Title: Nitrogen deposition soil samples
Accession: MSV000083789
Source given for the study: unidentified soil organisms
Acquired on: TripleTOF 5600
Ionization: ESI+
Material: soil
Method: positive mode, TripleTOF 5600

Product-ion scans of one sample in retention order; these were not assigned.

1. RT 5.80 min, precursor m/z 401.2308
m/z 113.0232 : 44 / 135.0448 : 3 / 139.0735 : 2 / 153.0520 : 2 / 167.0702 : 95 / 341.2098 : 2 / 401.2343 : 100

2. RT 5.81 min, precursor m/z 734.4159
m/z 261.1620 : 5 / 274.2716 : 21 / 290.1428 : 6 / 332.1949 : 10 / 387.1830 : 7 / 437.2271 : 4 / 505.2807 : 5 / 621.3522 : 4 / 689.3951 : 4 / 706.4337 : 9 / 716.4162 : 5 / 717.3264 : 10 / 717.4238 : 4 / 734.4260 : 100

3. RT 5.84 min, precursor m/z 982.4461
m/z 155.0696 : 12 / 241.1046 : 11 / 259.1128 : 5 / 327.1454 : 8 / 345.1530 : 12 / 363.1614 : 5 / 413.1862 : 7 / 449.2040 : 5 / 517.2180 : 6 / 535.2319 : 6 / 603.2585 : 7 / 879.3775 : 6 / 965.4258 : 5 / 982.4507 : 100

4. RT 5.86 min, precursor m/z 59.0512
m/z 41.0415 : 5 / 42.0130 : 12 / 42.8968 : 3 / 43.0202 : 100 / 44.0282 : 3 / 52.0028 : 3 / 57.0329 : 2 / 59.0511 : 7

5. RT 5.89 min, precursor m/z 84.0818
m/z 41.0408 : 29 / 41.9108 : 6 / 42.0364 : 100 / 43.0572 : 13 / 53.0025 : 3 / 57.9386 : 8

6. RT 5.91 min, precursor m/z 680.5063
m/z 129.1035 : 3 / 183.1448 : 3 / 230.2633 : 2 / 241.1930 : 7 / 290.2722 : 7 / 354.2798 : 7 / 380.2685 : 2 / 453.3457 : 7 / 468.3597 : 2 / 552.4125 : 2 / 581.4231 : 4 / 609.4070 : 2 / 652.5385 : 3 / 680.4979 : 100

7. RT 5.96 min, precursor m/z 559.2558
m/z 88.0758 : 10 / 118.0835 : 7 / 137.0596 : 8 / 151.0371 : 19 / 199.0356 : 6 / 203.0674 : 4 / 231.0656 : 9 / 242.2354 : 4 / 242.2498 : 9 / 290.2688 : 100 / 291.2711 : 10 / 327.1244 : 33 / 355.1193 : 34 / 513.2945 : 5

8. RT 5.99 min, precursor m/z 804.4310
m/z 119.0865 : 30 / 135.0809 : 6 / 147.0685 : 3 / 242.2517 : 5 / 281.1372 : 7 / 290.2681 : 28 / 295.1190 : 3 / 390.2368 : 6 / 397.1994 : 4 / 415.2117 : 100 / 415.2413 : 3 / 432.2379 : 21

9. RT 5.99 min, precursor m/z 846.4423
m/z 119.0858 : 26 / 135.0810 : 10 / 281.1384 : 14 / 295.1194 : 4 / 397.2017 : 4 / 415.2105 : 100 / 432.2369 : 25

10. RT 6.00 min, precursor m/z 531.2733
m/z 91.0555 : 3 / 119.0865 : 100 / 133.0656 : 14 / 135.0811 : 2 / 235.1490 : 2 / 263.1289 : 9 / 307.1167 : 2 / 397.1998 : 4 / 411.1850 : 3 / 531.2733 : 17

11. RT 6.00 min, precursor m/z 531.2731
m/z 83.0498 : 2 / 91.0545 : 4 / 111.0443 : 2 / 119.0851 : 100 / 133.0640 : 16 / 135.0793 : 3 / 263.1263 : 10 / 307.1134 : 2 / 397.1980 : 3 / 411.1768 : 3 / 531.2689 : 14

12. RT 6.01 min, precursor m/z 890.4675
m/z 119.0859 : 18 / 135.0783 : 2 / 281.1394 : 7 / 415.2077 : 100 / 416.2174 : 7 / 417.2174 : 7 / 432.2285 : 4 / 432.2495 : 5 / 453.1710 : 27 / 458.2546 : 9 / 459.3006 : 3 / 475.2816 : 11 / 476.2587 : 17 / 476.3001 : 7

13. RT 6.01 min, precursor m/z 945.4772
m/z 119.0855 : 24 / 133.0653 : 4 / 235.1490 : 3 / 263.1262 : 6 / 307.1178 : 6 / 397.2047 : 11 / 411.1791 : 7 / 415.2068 : 7 / 531.2717 : 100

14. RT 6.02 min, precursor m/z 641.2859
m/z 119.0866 : 44 / 144.0251 : 10 / 166.0394 : 35 / 227.0816 : 13 / 233.0750 : 50 / 257.0343 : 8 / 300.1112 : 95 / 367.1483 : 74 / 367.6542 : 25 / 434.1859 : 100 / 434.6890 : 24 / 453.1596 : 28 / 513.1908 : 10 / 525.1729 : 18

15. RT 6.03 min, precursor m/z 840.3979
m/z 119.0846 : 42 / 158.0508 : 24 / 225.0889 : 47 / 292.1241 : 72 / 359.1584 : 77 / 415.2175 : 27 / 426.1949 : 100 / 426.6968 : 47 / 437.1990 : 60 / 633.2977 : 81 / 735.2935 : 19 / 735.3322 : 27 / 736.3011 : 15 / 805.5292 : 16

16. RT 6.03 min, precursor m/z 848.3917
m/z 119.0859 : 40 / 120.0893 : 16 / 135.0808 : 10 / 136.0841 : 4 / 281.1375 : 7 / 282.1418 : 6 / 367.1495 : 4 / 415.2117 : 58 / 416.2154 : 100 / 417.2165 : 88 / 432.2391 : 15 / 433.2413 : 23 / 434.1846 : 5 / 434.2434 : 15

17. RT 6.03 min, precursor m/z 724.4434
m/z 119.0865 : 35 / 135.0786 : 15 / 166.1228 : 3 / 179.1446 : 3 / 247.2076 : 6 / 275.2009 : 6 / 275.2187 : 3 / 281.1339 : 15 / 292.2286 : 100 / 293.2138 : 32 / 310.2371 : 14 / 415.2101 : 25 / 438.2064 : 5 / 707.3856 : 3

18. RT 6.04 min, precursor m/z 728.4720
m/z 91.0566 : 4 / 119.0869 : 36 / 127.1103 : 4 / 135.0786 : 8 / 149.1360 : 3 / 151.1488 : 3 / 200.1716 : 5 / 261.2222 : 11 / 278.2477 : 15 / 279.2301 : 39 / 296.2583 : 100 / 314.2068 : 4 / 314.2651 : 40 / 415.2108 : 48

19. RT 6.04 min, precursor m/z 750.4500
m/z 119.0858 : 3 / 334.3002 : 3 / 335.2049 : 4 / 335.2445 : 4 / 336.2522 : 73 / 416.2282 : 5 / 437.1939 : 100 / 438.1957 : 17

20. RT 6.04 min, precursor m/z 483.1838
m/z 69.0476 : 8 / 119.0844 : 29 / 126.9912 : 6 / 129.0047 : 19 / 139.0228 : 2 / 155.0209 : 14 / 167.0197 : 5 / 171.0191 : 10 / 215.0446 : 57 / 231.0887 : 6 / 273.0929 : 24 / 349.1142 : 100

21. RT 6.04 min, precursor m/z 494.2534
m/z 80.0509 : 100 / 107.0862 : 4 / 119.0862 : 54 / 135.0808 : 10 / 281.1384 : 3 / 415.2107 : 19

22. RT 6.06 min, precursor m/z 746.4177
m/z 119.0871 : 32 / 135.0794 : 11 / 281.1355 : 11 / 314.2634 : 8 / 315.2654 : 12 / 332.2210 : 21 / 332.2813 : 68 / 415.2108 : 100 / 416.2126 : 45 / 417.2254 : 9 / 432.2209 : 7 / 432.2413 : 19 / 433.2442 : 6 / 437.1948 : 100

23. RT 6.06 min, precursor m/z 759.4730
m/z 95.0855 : 6 / 119.0836 : 30 / 135.0821 : 34 / 281.1327 : 20 / 292.2263 : 19 / 295.1225 : 8 / 328.2584 : 13 / 415.2163 : 100 / 432.2251 : 20 / 437.1971 : 3

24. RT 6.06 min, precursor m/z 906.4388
m/z 119.0858 : 45 / 135.0825 : 11 / 281.1360 : 11 / 281.1432 : 3 / 295.1188 : 5 / 325.1263 : 3 / 415.1962 : 35 / 415.2162 : 100 / 432.2346 : 37 / 437.1797 : 7 / 438.1737 : 10 / 491.1257 : 3 / 492.1247 : 6 / 492.2391 : 75

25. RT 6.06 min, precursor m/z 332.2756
m/z 43.0240 : 3 / 69.0756 : 5 / 87.0446 : 100 / 95.0897 : 3 / 105.0709 : 3 / 332.2757 : 22

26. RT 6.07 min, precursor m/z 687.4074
m/z 213.1588 : 7 / 277.1099 : 9 / 281.1375 : 6 / 331.1632 : 13 / 376.1881 : 17 / 415.2272 : 9 / 427.2514 : 8 / 475.2546 : 12 / 489.2688 : 7 / 516.1564 : 21 / 530.3749 : 7 / 588.3311 : 24 / 659.4119 : 9 / 687.3981 : 100

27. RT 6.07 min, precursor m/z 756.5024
m/z 119.0851 : 7 / 135.0767 : 3 / 224.2096 : 7 / 281.1363 : 6 / 306.2783 : 29 / 307.2698 : 38 / 307.2928 : 6 / 324.2899 : 100 / 342.3007 : 10 / 415.2148 : 12 / 710.3488 : 6

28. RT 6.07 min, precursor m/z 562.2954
m/z 173.0811 : 3 / 185.0659 : 4 / 231.0815 : 6 / 263.1077 : 12 / 291.0988 : 24 / 292.1040 : 3 / 293.0754 : 7 / 308.0978 : 7 / 323.1258 : 100 / 425.1863 : 19 / 425.2027 : 8 / 545.2601 : 12 / 545.2776 : 3 / 562.2923 : 8

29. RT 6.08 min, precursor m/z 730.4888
m/z 119.0855 : 47 / 135.0790 : 14 / 263.2375 : 16 / 279.2364 : 13 / 280.2651 : 22 / 281.2483 : 22 / 297.2694 : 10 / 298.2737 : 60 / 316.2863 : 100 / 415.2108 : 66 / 416.2135 : 13 / 432.3445 : 29 / 437.1978 : 50 / 438.1945 : 13

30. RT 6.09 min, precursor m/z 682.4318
m/z 86.0953 : 5 / 95.0870 : 4 / 99.0817 : 6 / 119.0843 : 64 / 133.1034 : 7 / 135.0807 : 28 / 149.1360 : 2 / 251.1941 : 44 / 268.2272 : 100 / 415.2065 : 51 / 437.2017 : 16 / 500.2927 : 21 / 647.3877 : 19 / 682.4270 : 55

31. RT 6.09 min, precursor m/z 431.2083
m/z 69.0365 : 5 / 105.0723 : 13 / 119.0863 : 26 / 133.0662 : 100 / 135.0825 : 9

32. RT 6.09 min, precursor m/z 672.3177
m/z 119.0871 : 15 / 133.0724 : 12 / 323.2186 : 24 / 393.2415 : 20 / 407.2574 : 27 / 407.2811 : 10 / 408.2773 : 41 / 479.3468 : 15 / 506.3358 : 76 / 507.3459 : 46 / 626.3293 : 26 / 626.4149 : 64 / 654.4210 : 100 / 672.3173 : 13

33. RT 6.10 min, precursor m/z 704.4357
m/z 229.1143 : 11 / 277.1254 : 21 / 315.2058 : 9 / 332.2181 : 25 / 332.2711 : 7 / 376.1812 : 6 / 423.2548 : 33 / 437.1920 : 57 / 444.2493 : 7 / 447.2637 : 8 / 522.3472 : 8 / 669.4009 : 16 / 687.3995 : 45 / 687.4221 : 100

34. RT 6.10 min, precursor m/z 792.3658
m/z 69.0342 : 16 / 155.0690 : 48 / 241.1079 : 29 / 327.1404 : 36 / 336.2529 : 4 / 345.1652 : 5 / 378.2488 : 6 / 378.2763 : 6 / 413.1782 : 20 / 431.1991 : 13 / 499.2187 : 15 / 517.2350 : 3 / 585.2610 : 5 / 792.3579 : 100

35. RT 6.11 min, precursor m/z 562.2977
m/z 155.0684 : 5 / 173.0771 : 8 / 263.1038 : 7 / 291.0992 : 34 / 293.0767 : 5 / 293.0929 : 6 / 308.1058 : 7 / 323.1286 : 100 / 345.1547 : 5 / 425.1961 : 44 / 527.3027 : 4 / 527.3430 : 6 / 545.2432 : 11 / 545.2704 : 11

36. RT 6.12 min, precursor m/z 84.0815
m/z 41.0291 : 4 / 41.0423 : 26 / 41.9152 : 2 / 42.0376 : 100 / 43.0578 : 23 / 57.9356 : 7

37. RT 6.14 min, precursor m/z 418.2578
m/z 46.0690 : 87 / 55.0563 : 9 / 80.0493 : 5 / 101.0594 : 6 / 107.0511 : 6 / 109.1002 : 12 / 111.0425 : 43 / 119.0892 : 19 / 120.0909 : 26 / 129.0532 : 83 / 201.1023 : 17 / 201.1116 : 58 / 383.2521 : 11 / 401.2156 : 100

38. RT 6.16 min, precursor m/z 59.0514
m/z 41.0387 : 8 / 42.0125 : 16 / 43.0206 : 100 / 44.0281 : 7 / 53.0031 : 3 / 54.0134 : 5

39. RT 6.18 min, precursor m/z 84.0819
m/z 41.0409 : 20 / 41.0472 : 3 / 42.0367 : 100 / 43.0572 : 13 / 68.0482 : 3

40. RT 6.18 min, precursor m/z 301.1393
m/z 46.0673 : 30 / 93.0718 : 85 / 97.0644 : 22 / 109.0995 : 23 / 129.0704 : 100

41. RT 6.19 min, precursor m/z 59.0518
m/z 41.0421 : 10 / 42.0158 : 13 / 43.0211 : 100 / 44.0288 : 5 / 53.0029 : 4 / 54.0005 : 2 / 59.0517 : 13

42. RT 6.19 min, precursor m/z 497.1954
m/z 107.0511 : 53 / 131.0821 : 58 / 163.0799 : 43 / 184.0703 : 92 / 187.1501 : 70 / 383.1165 : 100 / 384.1291 : 33

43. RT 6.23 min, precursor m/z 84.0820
m/z 41.0425 : 19 / 42.0370 : 100 / 43.0573 : 14 / 53.0075 : 3 / 57.9363 : 8 / 68.0494 : 4

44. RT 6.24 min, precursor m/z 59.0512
m/z 41.0416 : 7 / 42.0142 : 10 / 43.0209 : 100 / 44.0288 : 4 / 51.9959 : 3 / 53.0034 : 3 / 59.0511 : 17

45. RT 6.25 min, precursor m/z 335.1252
m/z 131.0813 : 5 / 157.0979 : 8 / 175.1495 : 6 / 317.2157 : 15 / 335.1237 : 100

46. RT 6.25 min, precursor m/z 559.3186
m/z 93.0681 : 5 / 143.0828 : 4 / 145.1017 : 7 / 150.0954 : 9 / 171.0824 : 13 / 355.1212 : 10 / 559.3105 : 100

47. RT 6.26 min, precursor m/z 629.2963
m/z 69.0364 : 46 / 105.0657 : 16 / 155.0670 : 63 / 173.0808 : 14 / 259.1263 : 9 / 314.2707 : 85 / 316.2209 : 43 / 316.2286 : 19 / 336.2526 : 83 / 431.1840 : 33 / 532.3248 : 49 / 565.2036 : 25 / 611.4204 : 26 / 629.3054 : 100

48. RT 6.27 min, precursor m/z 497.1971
m/z 107.0600 : 2 / 107.0827 : 1 / 269.1239 : 4 / 367.1384 : 4 / 383.1349 : 8 / 391.2750 : 5 / 435.1540 : 3 / 440.1678 : 4 / 462.3824 : 5 / 497.1983 : 100

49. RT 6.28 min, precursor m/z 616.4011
m/z 133.0646 : 20 / 290.2084 : 24 / 304.3000 : 30 / 349.1534 : 26 / 366.1678 : 26 / 367.1520 : 69 / 384.2021 : 27 / 385.1772 : 51 / 564.3532 : 33 / 581.3530 : 25 / 582.3592 : 100 / 599.3311 : 17 / 599.3416 : 38 / 599.3810 : 97

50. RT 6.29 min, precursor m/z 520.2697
m/z 46.0704 : 66 / 133.0997 : 13 / 147.1147 : 28 / 235.1749 : 35 / 474.1278 : 100

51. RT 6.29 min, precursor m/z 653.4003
m/z 167.1132 : 4 / 195.1083 : 20 / 195.1187 : 14 / 294.1765 : 100 / 294.2334 : 50 / 309.2019 : 17 / 322.2099 : 12 / 322.2758 : 23 / 393.2567 : 19 / 407.2669 : 59 / 506.3323 : 84 / 625.4120 : 24 / 653.4062 : 66

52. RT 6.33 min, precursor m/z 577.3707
m/z 86.0947 : 23 / 119.0853 : 13 / 146.0620 : 16 / 203.0776 : 25 / 282.1848 : 29 / 323.1385 : 26 / 339.1268 : 11 / 395.2620 : 40 / 395.2887 : 12 / 399.2187 : 23 / 531.2083 : 20 / 531.2324 : 100 / 542.3466 : 88 / 560.2763 : 21

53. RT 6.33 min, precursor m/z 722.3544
m/z 163.0762 : 15 / 217.0998 : 37 / 297.1050 : 23 / 307.0930 : 39 / 332.2226 : 21 / 377.1352 : 34 / 395.1770 : 18 / 451.1494 : 56 / 483.1923 : 100 / 501.1831 : 53 / 585.2417 : 53 / 659.3898 : 23 / 687.3224 : 39 / 687.3804 : 35

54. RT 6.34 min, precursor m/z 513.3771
m/z 84.0793 : 47 / 129.1012 : 20 / 197.1664 : 36 / 214.1145 : 35 / 303.2231 : 17 / 309.1877 : 17 / 327.2008 : 41 / 355.2603 : 18 / 365.2497 : 67 / 383.2626 : 38 / 468.3537 : 35 / 496.3353 : 36 / 496.3570 : 100 / 496.3840 : 21

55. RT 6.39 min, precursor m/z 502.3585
m/z 81.0691 : 7 / 142.1574 : 14 / 185.0890 : 10 / 185.1015 : 5 / 210.2230 : 17 / 255.2437 : 18 / 326.2440 : 24 / 336.2256 : 73 / 421.3159 : 8 / 439.3209 : 64 / 449.2858 : 60 / 449.3098 : 16 / 467.3248 : 66 / 485.3406 : 100

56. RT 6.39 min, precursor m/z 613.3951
m/z 170.1885 : 40 / 181.0847 : 7 / 216.1001 : 8 / 271.2387 : 12 / 280.1235 : 17 / 317.2276 : 10 / 318.2392 : 100 / 552.3460 : 17 / 578.3210 : 9 / 595.3896 : 5 / 596.3636 : 41

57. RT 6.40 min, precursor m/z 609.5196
m/z 81.0691 : 17 / 95.0845 : 14 / 128.1041 : 16 / 156.1359 : 35 / 205.1020 : 20 / 261.2214 : 75 / 267.0065 : 23 / 278.2466 : 100 / 279.2208 : 23 / 296.2667 : 24 / 316.2297 : 41 / 355.0552 : 26 / 397.2696 : 28 / 591.3932 : 45

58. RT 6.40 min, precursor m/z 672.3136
m/z 69.0356 : 100 / 155.0719 : 91 / 241.1155 : 13 / 487.2188 : 57 / 672.3083 : 22

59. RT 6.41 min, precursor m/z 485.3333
m/z 86.0950 : 3 / 142.1593 : 13 / 159.1216 : 9 / 326.2473 : 29 / 327.1004 : 6 / 336.2435 : 66 / 421.3250 : 22 / 439.3149 : 30 / 439.3378 : 22 / 449.3164 : 53 / 467.3395 : 100

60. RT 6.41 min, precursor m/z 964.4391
m/z 69.0339 : 3 / 155.0691 : 11 / 241.1048 : 8 / 327.1452 : 14 / 345.1529 : 4 / 413.1854 : 10 / 431.2004 : 3 / 499.2229 : 8 / 561.3440 : 2 / 585.2726 : 5 / 603.2653 : 11 / 947.4009 : 5 / 947.4437 : 3 / 964.4328 : 100

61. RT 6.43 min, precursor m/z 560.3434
m/z 86.0989 : 17 / 146.0555 : 4 / 203.0803 : 10 / 249.1874 : 6 / 289.0860 : 24 / 316.1671 : 19 / 321.1103 : 29 / 341.2189 : 13 / 423.1838 : 37 / 542.3298 : 100 / 542.3585 : 25

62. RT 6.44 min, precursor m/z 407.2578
m/z 80.0478 : 13 / 119.0877 : 10 / 155.0861 : 12 / 173.0983 : 100 / 185.1286 : 13 / 305.2335 : 50

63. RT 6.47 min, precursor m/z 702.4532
m/z 123.0779 : 10 / 181.0881 : 6 / 312.2494 : 8 / 407.2554 : 26 / 421.2861 : 53 / 520.3645 : 39 / 649.4284 : 33 / 666.5782 : 56 / 667.4282 : 100 / 667.4422 : 67

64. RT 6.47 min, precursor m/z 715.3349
m/z 69.0338 : 48 / 133.0615 : 27 / 155.0677 : 100 / 241.1134 : 9 / 277.1325 : 19 / 499.2275 : 39 / 715.3303 : 31

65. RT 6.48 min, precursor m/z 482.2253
m/z 84.0817 : 10 / 107.0489 : 11 / 117.0900 : 15 / 133.0639 : 12 / 135.0788 : 4 / 145.0710 : 12 / 147.0766 : 19 / 183.0807 : 19 / 211.1477 : 5 / 323.2440 : 19 / 341.2537 : 51 / 351.2313 : 100 / 454.3312 : 7 / 454.3538 : 15

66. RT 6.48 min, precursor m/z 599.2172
m/z 83.0500 : 38 / 97.0300 : 11 / 213.0425 : 8 / 227.0893 : 13 / 281.0692 : 12 / 283.0524 : 9 / 309.0638 : 9 / 327.1451 : 21 / 336.0967 : 13 / 343.0747 : 9 / 399.1116 : 25 / 425.1123 : 32 / 499.1687 : 34 / 599.2172 : 100

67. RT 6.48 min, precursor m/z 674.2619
m/z 146.1186 : 6 / 379.1979 : 30 / 499.6676 : 34 / 599.7142 : 25 / 638.2619 : 39 / 656.2245 : 66 / 656.2353 : 53 / 656.2608 : 79 / 674.2632 : 100

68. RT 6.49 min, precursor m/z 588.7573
m/z 55.0557 : 10 / 81.0363 : 10 / 83.0493 : 100 / 101.0605 : 10 / 127.0372 : 12 / 209.0789 : 9 / 227.0905 : 49 / 227.1023 : 8 / 228.1049 : 11 / 245.1037 : 47 / 309.1312 : 14 / 327.1446 : 56 / 471.1794 : 7 / 489.1996 : 17

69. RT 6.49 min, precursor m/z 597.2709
m/z 55.0569 : 11 / 83.0498 : 100 / 101.0596 : 16 / 127.0385 : 11 / 209.0812 : 25 / 227.0922 : 83 / 228.0976 : 8 / 245.1023 : 63 / 309.1365 : 14 / 327.1444 : 94 / 453.1697 : 9 / 471.1899 : 11 / 489.1941 : 39 / 507.2072 : 8

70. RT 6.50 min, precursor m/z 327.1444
m/z 55.0555 : 26 / 80.9777 : 5 / 83.0504 : 38 / 93.0711 : 10 / 95.0936 : 5 / 98.9843 : 100 / 111.0444 : 20 / 129.0652 : 3 / 153.0690 : 23 / 174.9959 : 20 / 197.0847 : 4 / 210.1136 : 7 / 215.0267 : 39 / 251.0583 : 28

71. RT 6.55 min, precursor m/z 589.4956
m/z 86.0975 : 20 / 233.0926 : 16 / 261.2307 : 12 / 277.2195 : 15 / 279.1572 : 21 / 294.2427 : 92 / 318.1787 : 16 / 346.1781 : 52 / 388.2280 : 12 / 459.2601 : 40 / 459.2787 : 16 / 544.3487 : 25 / 572.3414 : 100 / 572.3715 : 25

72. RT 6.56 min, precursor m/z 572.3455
m/z 86.0965 : 51 / 214.1224 : 20 / 231.1469 : 16 / 233.0902 : 35 / 301.1573 : 30 / 318.1744 : 16 / 346.1758 : 72 / 383.2341 : 29 / 383.2495 : 22 / 431.2742 : 19 / 459.2558 : 100 / 544.3419 : 42 / 544.3633 : 16 / 572.3534 : 57

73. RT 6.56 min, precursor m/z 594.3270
m/z 131.0488 : 6 / 297.2673 : 17 / 301.1630 : 4 / 316.2224 : 83 / 362.1512 : 14 / 384.2271 : 10 / 550.3309 : 100 / 550.3597 : 24 / 576.3153 : 54

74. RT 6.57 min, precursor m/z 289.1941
m/z 41.0404 : 5 / 41.0445 : 5 / 44.0180 : 4 / 57.0714 : 32 / 57.0805 : 6 / 72.0462 : 28 / 100.0755 : 60 / 116.0492 : 9 / 156.1373 : 100

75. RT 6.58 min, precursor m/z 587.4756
m/z 109.1024 : 7 / 147.1132 : 15 / 159.1221 : 31 / 163.0745 : 16 / 170.1176 : 24 / 241.1860 : 10 / 259.2100 : 25 / 277.2133 : 41 / 294.2359 : 96 / 294.2489 : 16 / 316.2281 : 11 / 318.2377 : 100

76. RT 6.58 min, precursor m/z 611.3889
m/z 213.1578 : 10 / 258.1621 : 11 / 286.1528 : 19 / 300.1698 : 34 / 316.2219 : 84 / 318.2366 : 41 / 318.2525 : 14 / 355.0808 : 11 / 356.0690 : 13 / 399.2431 : 23 / 512.3027 : 13 / 566.3597 : 14 / 593.3602 : 17 / 611.3911 : 100

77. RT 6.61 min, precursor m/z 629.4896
m/z 280.2569 : 11 / 316.2148 : 4 / 316.2281 : 20 / 318.2393 : 11 / 334.2148 : 2 / 334.2365 : 67 / 336.2455 : 24 / 565.2843 : 6 / 571.2912 : 6 / 583.3020 : 100 / 612.4006 : 3

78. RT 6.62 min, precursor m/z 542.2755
m/z 137.1309 : 2 / 250.0963 : 3 / 261.0938 : 9 / 282.1880 : 5 / 289.0773 : 29 / 289.0903 : 29 / 306.0910 : 4 / 321.1115 : 100 / 391.1477 : 11 / 423.1730 : 6 / 507.3073 : 11

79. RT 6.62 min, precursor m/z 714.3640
m/z 107.0461 : 13 / 145.0677 : 12 / 163.0732 : 49 / 307.1342 : 14 / 325.2324 : 14 / 566.3182 : 12 / 566.3361 : 49 / 583.2975 : 65 / 629.3099 : 19 / 661.3545 : 27 / 668.2599 : 30 / 697.4418 : 27 / 697.4960 : 20 / 714.3670 : 100

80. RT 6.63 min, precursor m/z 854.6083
m/z 277.2085 : 3 / 284.1941 : 6 / 397.2719 : 3 / 403.2678 : 10 / 431.2603 : 12 / 431.2863 : 4 / 499.3200 : 14 / 516.3649 : 6 / 544.3462 : 100 / 545.3514 : 7 / 561.3628 : 7 / 566.3350 : 9 / 566.3568 : 4 / 582.3132 : 4

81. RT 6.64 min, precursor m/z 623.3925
m/z 80.0519 : 13 / 86.0972 : 11 / 294.2413 : 19 / 318.1852 : 21 / 386.2386 : 20 / 431.2684 : 24 / 499.3360 : 13 / 516.3431 : 12 / 516.3663 : 20 / 538.3149 : 14 / 538.3544 : 10 / 544.3505 : 100 / 566.3212 : 88 / 582.2973 : 9

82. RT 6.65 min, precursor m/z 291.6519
m/z 56.9662 : 19 / 69.0745 : 28 / 79.0557 : 35 / 81.0723 : 15 / 91.0546 : 100 / 161.9968 : 21 / 176.0357 : 22 / 181.0663 : 30 / 186.0185 : 15 / 220.0842 : 25 / 226.1023 : 50 / 247.1060 : 44 / 249.1834 : 57 / 254.1337 : 35

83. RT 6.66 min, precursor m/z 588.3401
m/z 86.0917 : 43 / 129.0668 : 11 / 258.2799 : 30 / 295.2605 : 16 / 318.2403 : 100 / 571.3047 : 89 / 588.3445 : 68

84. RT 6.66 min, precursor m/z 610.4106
m/z 109.0979 : 7 / 149.1373 : 3 / 170.1524 : 8 / 221.0817 : 16 / 263.2166 : 10 / 263.2362 : 30 / 280.2355 : 14 / 280.2629 : 100 / 281.0436 : 11 / 281.2709 : 11 / 355.0627 : 24 / 355.0786 : 28

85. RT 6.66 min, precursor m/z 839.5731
m/z 86.1028 : 5 / 267.2483 : 6 / 295.2274 : 10 / 386.2460 : 7 / 403.2661 : 4 / 431.2571 : 4 / 431.2717 : 11 / 499.3391 : 8 / 516.3275 : 6 / 516.3580 : 19 / 544.3473 : 100 / 567.3462 : 10 / 568.3342 : 10 / 569.3348 : 6

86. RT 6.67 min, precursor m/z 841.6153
m/z 163.0762 : 2 / 295.2459 : 5 / 296.2479 : 3 / 318.1927 : 5 / 397.2804 : 4 / 397.2890 : 9 / 431.2542 : 18 / 431.2807 : 14 / 516.3647 : 37 / 544.3165 : 5 / 544.3535 : 100 / 546.3459 : 7

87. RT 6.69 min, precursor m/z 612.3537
m/z 107.0518 : 54 / 121.0670 : 32 / 133.0616 : 83 / 163.0730 : 85 / 181.0857 : 68 / 223.1314 : 100 / 265.1258 : 39 / 280.2647 : 100 / 317.2275 : 60 / 318.2472 : 34 / 357.0613 : 63 / 367.1915 : 37 / 566.3230 : 45 / 571.3103 : 34

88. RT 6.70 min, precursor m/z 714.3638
m/z 107.0505 : 12 / 117.0931 : 4 / 163.0766 : 20 / 173.0956 : 9 / 177.0920 : 15 / 251.1064 : 5 / 293.1093 : 5 / 325.1465 : 5 / 446.2450 : 6 / 469.2110 : 8 / 580.3398 : 7 / 580.3518 : 29 / 642.2944 : 5 / 714.3692 : 100

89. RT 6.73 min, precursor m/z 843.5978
m/z 332.2003 : 4 / 374.2462 : 2 / 400.2648 : 3 / 417.2862 : 2 / 445.2765 : 13 / 513.3423 : 7 / 530.3737 : 13 / 556.6037 : 5 / 558.3661 : 100

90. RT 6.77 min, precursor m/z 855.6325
m/z 298.2088 : 4 / 332.1969 : 7 / 417.2871 : 5 / 445.2801 : 19 / 473.2831 : 3 / 513.3378 : 5 / 530.3741 : 12 / 558.3632 : 100 / 559.3691 : 3 / 560.3779 : 4

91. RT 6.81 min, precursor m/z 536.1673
m/z 73.0465 : 9 / 133.0607 : 9 / 145.0708 : 5 / 145.1003 : 6 / 147.0644 : 19 / 197.1383 : 11 / 223.1674 : 30 / 235.1726 : 23 / 281.0542 : 100 / 320.2432 : 9 / 320.2634 : 27 / 326.9674 : 37 / 415.0258 : 49 / 483.3081 : 17
